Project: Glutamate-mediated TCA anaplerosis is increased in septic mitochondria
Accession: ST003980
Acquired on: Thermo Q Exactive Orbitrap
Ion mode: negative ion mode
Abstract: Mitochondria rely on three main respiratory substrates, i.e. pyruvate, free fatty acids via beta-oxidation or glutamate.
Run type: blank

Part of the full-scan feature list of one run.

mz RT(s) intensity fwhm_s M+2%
159.103 1142 2.3e7 15 -
103.040 1145 5.5e6 9 -
141.017 1150 1.7e7 2 -
103.040 1150 4.9e6 2 -
141.017 1151 1.7e7 4 -
103.040 1158 5.5e6 14 -
141.017 1162 3.1e7 19 1
201.026 1166 1.3e7 18 14
217.004 1168 1.5e7 25 1
159.103 1169 2.4e7 22 -
103.040 1172 5.5e6 4 -
141.017 1185 2.7e7 2 -
103.040 1188 5.8e6 15 -
141.017 1189 2.6e7 6 -
159.103 1191 2.4e7 7 -
103.040 1192 6.4e6 6 -
141.017 1197 2.3e7 2 -
103.040 1199 6.3e6 5 -
212.076 1200 7.3e6 32 -
141.017 1201 2.6e7 12 -
159.103 1204 2.5e7 13 -
141.017 1207 2.3e7 2 -
103.040 1207 6.6e6 4 -
87.045 1211 7.3e6 3 -
141.017 1215 2.5e7 5 -
87.045 1219 7.4e6 3 -
103.040 1221 5.7e6 2 -
159.103 1223 2.5e7 5 -
103.040 1224 5.9e6 9 -
159.103 1228 2.5e7 10 -
141.017 1228 2.1e7 2 -
141.017 1233 2.1e7 2 -
141.017 1236 2.2e7 2 -
103.040 1236 6.1e6 8 -
159.103 1237 2.7e7 10 -
87.045 1239 8.4e6 4 -
103.040 1239 5.6e6 4 -
187.098 1246 4.4e6 11 -
159.103 1253 2.7e7 4 -
171.103 1255 2.4e7 11 -
87.045 1256 9.2e6 53 -
103.040 1256 5.8e6 7 -
159.103 1257 2.9e7 6 -
141.017 1257 2.3e7 4 -
103.040 1260 6.1e6 5 -
171.103 1261 2.8e7 12 1
103.040 1262 5.1e6 3 -
135.046 1264 9.7e6 8 -
141.017 1266 2.5e7 8 -
103.040 1269 5.8e6 4 -
103.040 1274 5.7e6 9 -
141.017 1274 2.2e7 11 -
159.103 1278 3.2e7 19 -
212.076 1279 8.7e6 64 -
103.040 1284 5.0e6 4 -
159.103 1287 3.8e7 8 -
159.103 1291 8.0e7 4 -
87.045 1294 1.2e7 2 -
159.103 1296 1.7e8 6 -
87.045 1296 1.4e7 3 -
241.107 1301 1.3e7 15 1
341.195 1301 1.3e7 12 1
319.213 1301 6.3e6 11 1
159.103 1301 2.4e8 9 1
160.106 1301 2.2e7 12 1
87.045 1301 2.0e7 12 -
212.076 1302 8.1e6 7 -
141.017 1305 1.0e7 5 -
212.076 1306 8.0e6 3 -
141.017 1307 9.3e6 2 -
87.045 1310 9.8e6 5 -
159.103 1313 5.9e7 5 -
141.017 1313 1.2e7 4 -
159.103 1322 6.0e7 5 -
103.040 1322 4.2e6 38 -
212.076 1323 7.7e6 19 -
159.103 1328 4.6e7 6 -
159.103 1331 5.0e7 7 -
212.076 1334 7.9e6 8 -
141.017 1336 1.6e7 3 -
159.103 1340 5.2e7 5 -
210.151 1340 8.9e6 22 -
141.017 1342 1.7e7 3 -
103.040 1346 5.4e6 4 -
173.082 1346 4.4e6 8 -
103.040 1347 4.2e6 2 -
87.045 1350 8.3e6 3 -
156.103 1352 7.4e6 7 -
212.076 1354 8.5e6 19 -
212.130 1354 7.5e6 8 1
288.183 1354 5.0e6 13 -
159.103 1358 5.2e7 22 -
141.017 1361 1.9e7 2 -
141.017 1363 1.8e7 2 -
212.076 1366 8.5e6 23 -
141.017 1369 1.8e7 2 -
300.255 1374 9.8e6 12 1
141.017 1374 2.0e7 21 -
357.313 1374 6.0e6 13 2
159.103 1377 4.5e7 9 -
168.990 1378 1.3e7 2 -
212.076 1379 8.1e6 3 -
168.990 1381 9.3e7 3 -
212.980 1382 4.7e7 7 -
628.176 1382 7.2e6 5 3
426.967 1383 4.2e6 5 -
212.076 1383 9.1e6 14 -
159.103 1388 4.0e7 6 -
270.245 1391 7.0e6 16 -
209.167 1392 1.1e7 14 -
168.990 1396 7.2e6 3 -
159.103 1397 3.5e7 16 -
232.045 1398 6.3e6 9 4
141.017 1399 2.0e7 9 -
141.017 1401 2.0e7 3 -
212.076 1401 8.9e6 5 -
103.040 1404 4.6e6 124 -
212.076 1405 8.8e6 3 -
141.017 1409 2.0e7 2 -
212.076 1409 9.4e6 15 -
339.303 1412 1.2e7 15 2
159.103 1412 2.9e7 15 -
399.324 1412 1.4e7 15 3
196.135 1414 1.6e7 10 1
212.130 1420 7.8e6 7 1
159.103 1424 2.7e7 3 -
212.076 1425 9.4e6 4 -
141.017 1426 2.2e7 25 -
159.103 1430 2.4e7 10 -
226.146 1431 1.4e8 8 1
128.108 1431 2.0e7 5 -
212.076 1432 9.5e6 6 -
308.149 1432 8.2e6 8 1
139.077 1433 9.2e6 3 -
141.017 1436 2.0e7 5 -
139.077 1437 2.9e7 3 -
212.076 1438 1.0e7 6 -
139.077 1441 4.8e7 6 -
211.135 1441 4.2e7 7 -
141.017 1441 2.3e7 5 -
87.045 1441 7.1e6 20 -
282.208 1443 8.9e6 9 1
226.146 1444 1.8e7 16 -
139.077 1444 4.7e7 9 -
211.135 1444 4.3e7 8 1
141.017 1444 2.2e7 5 -
212.076 1452 9.3e6 8 -
139.077 1455 1.2e7 8 -
156.103 1455 6.2e6 3 -
87.045 1456 6.4e6 6 -
399.324 1457 4.3e6 17 3
156.103 1458 1.0e7 3 -
212.076 1458 9.4e6 5 -
288.183 1458 4.6e6 9 -
339.303 1458 4.4e6 16 2
141.017 1465 2.3e7 3 -
212.076 1467 9.5e6 10 -
141.017 1469 2.4e7 8 -
141.017 1477 2.0e7 3 -
242.141 1477 1.7e7 8 1
284.260 1477 6.1e7 8 1
366.264 1478 4.2e6 8 2
87.045 1479 6.6e6 20 -
212.076 1480 1.0e7 6 -
141.017 1483 2.0e7 3 -
87.045 1483 6.2e6 4 -
159.103 1485 1.8e7 6 -
212.076 1486 9.4e6 5 -
87.045 1489 6.2e6 8 -
210.151 1491 2.9e7 7 -
226.146 1491 4.4e7 2 -
73.030 1491 7.4e6 2 -
170.119 1491 5.9e6 2 -
73.030 1494 2.0e7 3 -
390.152 1494 4.4e6 13 -
475.281 1494 2.5e7 6 3
308.149 1494 2.4e7 10 1
170.119 1494 2.0e7 7 1
453.298 1494 1.1e7 5 4
212.076 1494 1.0e7 10 -
724.413 1494 4.9e6 5 8
226.146 1495 1.4e8 7 1
73.030 1495 2.3e7 7 -
87.045 1495 7.1e6 6 -
240.161 1498 5.1e6 5 -
210.151 1499 4.4e8 7 1
141.017 1503 2.3e7 5 -
159.103 1505 1.7e7 3 -
284.260 1505 4.8e6 22 -
159.103 1506 1.6e7 3 -
212.076 1506 1.1e7 3 -
87.045 1506 6.4e6 9 -
236.097 1511 5.7e6 7 4
159.103 1512 1.7e7 5 -
156.103 1514 8.9e6 3 -
159.103 1516 1.5e7 2 -
156.103 1517 1.3e7 7 -
141.017 1518 2.4e7 4 -
87.045 1518 6.5e6 8 -
159.103 1518 1.7e7 11 -
242.177 1521 7.7e6 7 -
141.017 1522 2.5e7 10 -
156.103 1524 9.6e6 3 -
87.045 1524 6.6e6 5 -
311.199 1525 4.9e6 8 -
134.007 1526 5.6e6 7 4
212.076 1528 1.2e7 36 -
141.017 1530 2.6e7 13 -
211.135 1531 8.7e6 10 1
228.161 1535 6.7e6 8 -
159.103 1540 1.6e7 4 -
159.103 1541 1.6e7 4 -
87.045 1541 6.4e6 2 -
103.040 1541 4.2e6 219 -
141.092 1542 5.1e6 12 -
212.076 1544 1.1e7 5 -
295.204 1544 6.8e6 8 -
228.161 1547 4.5e6 3 -
87.045 1547 6.4e6 15 -
141.017 1548 2.5e7 2 -
208.102 1549 7.1e6 7 4
212.076 1550 1.1e7 4 -
159.103 1551 1.4e7 23 -
298.203 1551 6.8e6 7 -
143.108 1553 5.0e6 7 -
87.045 1557 6.4e6 9 -
212.076 1559 1.1e7 6 -
87.045 1560 8.2e6 15 -
240.161 1560 8.0e6 7 1
141.017 1561 2.2e7 4 -
212.076 1563 1.1e7 4 -
141.017 1564 2.4e7 12 -
226.182 1569 4.3e6 11 -
212.076 1573 1.1e7 8 -
87.045 1574 5.9e6 3 -
230.177 1575 4.3e6 18 -
298.203 1575 6.0e6 6 -
227.130 1577 4.2e6 7 -
87.045 1580 6.0e6 3 -
141.017 1585 2.4e7 19 -
87.045 1585 6.1e6 16 -
212.076 1586 1.1e7 4 -
223.029 1590 5.3e6 6 9
239.060 1590 4.1e6 8 10
141.017 1594 2.5e7 12 -
212.076 1594 1.4e7 5 -
301.218 1594 4.5e6 129 -
224.166 1597 1.3e7 2 -
212.076 1598 1.2e7 6 -
224.166 1600 1.9e7 3 1
298.203 1600 1.9e7 6 -
145.087 1600 7.0e6 6 -
87.045 1600 6.2e6 6 -
385.272 1602 1.6e7 6 2
212.076 1603 1.2e7 3 -
212.076 1607 1.3e7 8 -
141.017 1608 2.5e7 5 -
140.108 1608 4.4e6 8 -
299.235 1608 4.3e6 17 -
211.135 1608 4.2e6 8 -
282.208 1610 1.5e7 8 1
159.103 1610 1.4e7 56 -
198.187 1612 4.1e6 6 -
212.076 1614 1.2e7 3 -
293.177 1615 3.0e7 6 1
236.106 1615 8.3e6 6 -
221.155 1615 5.5e6 6 -
87.045 1617 5.9e6 16 -
141.017 1618 2.4e7 7 -
210.151 1618 8.7e6 22 -
212.076 1618 1.2e7 3 -
212.076 1621 1.3e7 3 -
156.103 1621 6.3e6 14 -
141.017 1624 2.1e7 3 -
212.076 1624 1.2e7 5 -
341.318 1625 4.9e6 94 -
344.245 1629 1.5e7 9 2
199.146 1629 4.2e6 8 -
212.076 1629 1.3e7 3 -
348.266 1631 6.3e6 8 2
212.076 1632 1.3e7 3 -
141.017 1634 2.2e7 3 -
87.045 1634 5.7e6 12 -
210.151 1635 7.4e6 59 -
212.076 1636 1.2e7 3 -
141.017 1640 2.1e7 10 -
212.076 1640 1.3e7 6 -
87.045 1644 5.9e6 6 -
265.229 1646 4.5e6 10 -
87.045 1648 5.4e6 7 -
141.017 1656 2.2e7 17 -
87.045 1656 6.0e6 2 -
87.045 1658 6.2e6 2 -
367.261 1659 5.5e7 6 2
212.076 1659 1.3e7 16 -
157.124 1659 9.8e6 2 -
87.045 1661 6.5e6 12 -
157.124 1662 2.3e7 4 1
282.208 1662 4.4e6 24 -
159.103 1663 1.0e7 6 -
141.017 1664 2.0e7 2 -
256.237 1665 7.9e6 8 -
326.307 1665 1.5e7 7 2
141.017 1666 1.8e7 5 -
212.076 1668 1.4e7 12 -
159.103 1672 1.0e7 6 -
255.234 1673 1.1e8 8 -
87.045 1673 6.3e6 6 -
255.234 1675 1.2e8 2 -
212.076 1675 1.4e7 3 -
141.017 1676 1.7e7 2 -
255.234 1679 1.7e8 4 -
141.017 1679 1.8e7 14 -
212.076 1683 1.4e7 12 -
230.177 1684 1.4e7 6 1
312.180 1684 8.5e6 6 -
628.565 1684 4.0e6 6 9
255.234 1687 2.7e8 7 -
212.076 1691 1.5e7 7 -
159.103 1691 1.1e7 30 -
255.234 1695 4.4e8 9 -
283.265 1698 1.1e7 157 -
277.182 1698 6.6e6 6 2
87.045 1698 6.2e6 24 -
210.151 1699 5.4e6 109 -
255.234 1701 5.8e8 8 -
212.076 1701 1.6e7 9 -
409.345 1704 3.3e7 7 3
256.230 1704 7.0e6 7 -
282.208 1705 8.4e6 6 2
272.224 1705 4.3e6 8 -
87.045 1706 7.2e6 7 -
511.475 1708 1.3e7 41 -
533.457 1708 5.7e6 47 -
255.227 1708 5.0e6 25 -
212.076 1709 1.5e7 6 -
141.017 1709 1.3e7 8 -
87.045 1709 6.9e6 124 -
256.237 1709 1.2e8 14 -
337.237 1709 1.9e7 55 -
212.076 1712 1.5e7 3 -
255.234 1714 6.5e8 14 1
409.345 1716 1.5e7 7 3
159.103 1719 9.6e6 5 -
255.228 1721 4.8e6 23 -
212.076 1725 1.6e7 10 -
171.139 1725 8.3e6 3 -
653.621 1727 1.4e7 56 -
141.017 1731 1.2e7 5 -
212.076 1731 1.5e7 3 -
587.509 1732 4.7e6 48 -
221.155 1740 8.3e6 2 -
212.076 1741 1.5e7 8 -
141.017 1741 1.1e7 6 -
221.155 1743 3.0e7 7 1
212.076 1748 1.6e7 7 -
351.266 1748 4.8e6 7 2
141.017 1749 1.3e7 7 -
233.155 1756 7.8e6 2 -
212.076 1758 1.6e7 9 -
141.017 1758 1.4e7 11 -
457.403 1759 1.2e8 24 4
265.149 1760 2.2e7 2 -
299.271 1760 4.7e6 22 -
433.358 1761 1.2e7 23 32
110.976 1761 9.8e6 132 -
325.323 1761 5.1e6 20 2
265.149 1762 4.8e7 5 4
212.076 1763 1.5e7 3 -
297.154 1763 7.7e6 10 -
141.017 1763 1.5e7 7 -
212.076 1767 1.6e7 4 -
159.103 1767 1.1e7 48 -
212.076 1770 1.5e7 3 -
297.154 1772 8.0e7 9 4
212.076 1772 1.6e7 4 -
141.017 1772 1.3e7 8 -
415.330 1774 6.5e6 6 -
355.309 1774 4.8e6 6 -
255.234 1776 3.8e7 18 -
212.076 1776 1.9e7 6 -
298.157 1776 1.1e7 4 -
266.213 1782 5.2e6 8 2
212.076 1786 1.7e7 10 -
311.170 1787 6.6e6 5 -
309.175 1789 1.0e7 5 -
141.017 1791 9.9e6 3 -
159.103 1791 8.4e6 131 -
255.234 1793 2.2e7 3 -
311.170 1794 1.8e7 8 -
212.076 1794 1.7e7 4 -
141.017 1797 1.0e7 40 -
469.439 1799 1.3e7 24 -
255.234 1800 2.1e7 5 -
110.976 1800 8.7e6 13 -
433.358 1800 4.8e6 22 30
353.201 1803 6.8e6 5 4
311.169 1803 2.1e8 5 4
255.234 1805 2.0e7 6 -
526.461 1807 5.5e6 28 5
